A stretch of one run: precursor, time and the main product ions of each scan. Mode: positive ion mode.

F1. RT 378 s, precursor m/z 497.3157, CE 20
strong (>30%): 104.1073 184.0720
medium (5-30%): 185.0753
weak (<5%): 86.0965 105.1107 478.3295

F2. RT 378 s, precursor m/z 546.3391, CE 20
strong (>30%): 104.1076 184.0723 544.3411
medium (5-30%): 86.0968 185.0751
weak (<5%): 526.3369

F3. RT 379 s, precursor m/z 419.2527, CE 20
strong (>30%): 155.0091

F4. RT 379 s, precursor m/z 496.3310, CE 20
strong (>30%): 104.1075 184.0724
weak (<5%): 86.0968 105.1111 185.0755 478.3311

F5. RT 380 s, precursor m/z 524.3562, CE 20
strong (>30%): 104.1074 184.0720
medium (5-30%): 185.0759 522.3558
weak (<5%): 86.0965 105.1106 506.3615

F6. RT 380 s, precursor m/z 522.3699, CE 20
strong (>30%): 104.1073 184.0722
medium (5-30%): 520.3413
weak (<5%): 86.0966 105.1108 185.0754 506.3617

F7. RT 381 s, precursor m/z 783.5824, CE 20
strong (>30%): 184.0719 783.5742

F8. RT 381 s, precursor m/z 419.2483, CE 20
strong (>30%): 155.0099

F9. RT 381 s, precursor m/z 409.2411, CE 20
strong (>30%): 155.0096 313.2738 393.2407
medium (5-30%): 104.1068 184.0715

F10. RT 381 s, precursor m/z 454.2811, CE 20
strong (>30%): 98.9846 155.0095 263.2365 337.2751 338.2784 339.2902 417.2419 419.2559
medium (5-30%): 67.0539 69.0699 81.0703 95.0858 97.1010 109.1018 121.1011 123.1165 135.1154 149.1313 173.0208 245.2264 264.2401 265.2530 313.2740 340.2931 341.3066 418.2472 420.2597 421.2734

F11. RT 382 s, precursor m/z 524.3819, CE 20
strong (>30%): 104.1074 184.0721
medium (5-30%): 185.0755 522.3555
weak (<5%): 86.0966 105.1106 506.3627

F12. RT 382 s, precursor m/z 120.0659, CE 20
strong (>30%): 120.0652

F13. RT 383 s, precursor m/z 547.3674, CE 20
strong (>30%): 104.1074 184.0722 545.3456
medium (5-30%): 105.1108 185.0749 544.3398

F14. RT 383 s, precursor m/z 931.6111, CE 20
strong (>30%): 496.3408
medium (5-30%): 497.3445 498.3488 522.3554 524.3715
weak (<5%): 520.3395 523.3601 525.3776

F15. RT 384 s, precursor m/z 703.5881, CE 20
strong (>30%): 184.0719
medium (5-30%): 185.0750 701.5593
weak (<5%): 496.3377

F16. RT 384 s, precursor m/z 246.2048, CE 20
strong (>30%): 246.2065

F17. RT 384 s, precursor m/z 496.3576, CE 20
strong (>30%): 104.1073 184.0721
weak (<5%): 86.0966 105.1109 185.0754 478.3298

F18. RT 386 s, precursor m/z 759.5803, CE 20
strong (>30%): 184.0724 759.5723

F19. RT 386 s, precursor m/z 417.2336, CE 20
strong (>30%): 155.0100

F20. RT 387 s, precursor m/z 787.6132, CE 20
strong (>30%): 184.0720 784.5814 785.5880 787.6042
medium (5-30%): 414.3011 496.3419

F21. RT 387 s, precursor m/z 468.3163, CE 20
strong (>30%): 104.1075 184.0723
medium (5-30%): 86.0962 105.1106 155.0101 185.0771 313.2750 393.2380 450.3013

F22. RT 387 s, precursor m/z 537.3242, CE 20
strong (>30%): 104.1078 184.0717 518.3238 519.3267
medium (5-30%): 537.3298

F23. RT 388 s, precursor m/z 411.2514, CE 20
strong (>30%): 98.9843 155.0091 184.0707 313.2742 393.2430

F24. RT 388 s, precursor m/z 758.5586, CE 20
strong (>30%): 184.0723

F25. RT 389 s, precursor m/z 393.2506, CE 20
strong (>30%): 155.0093
medium (5-30%): 85.1018 95.0870

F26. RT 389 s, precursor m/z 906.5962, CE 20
strong (>30%): 496.3399
medium (5-30%): 497.3445
weak (<5%): 498.3468

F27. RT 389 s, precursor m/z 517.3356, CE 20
strong (>30%): 104.1075 184.0724
medium (5-30%): 86.0967 459.2501 502.3304
weak (<5%): 125.0009 185.0757 258.1104 337.2743 503.3354 517.3318

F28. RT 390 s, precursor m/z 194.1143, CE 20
strong (>30%): 94.0660

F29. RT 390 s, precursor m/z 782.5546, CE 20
strong (>30%): 184.0722
medium (5-30%): 496.3380

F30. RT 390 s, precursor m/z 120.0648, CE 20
strong (>30%): 120.0648

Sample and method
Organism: Homo sapiens
MS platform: Bruker Impact II QqTOF
Clinical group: compensated NAFLD-related cirrhosis
Material: serum
Method: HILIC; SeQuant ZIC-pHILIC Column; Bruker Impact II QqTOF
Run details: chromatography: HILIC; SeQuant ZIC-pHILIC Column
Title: Cirrhosis-related metabolomics study
Accession: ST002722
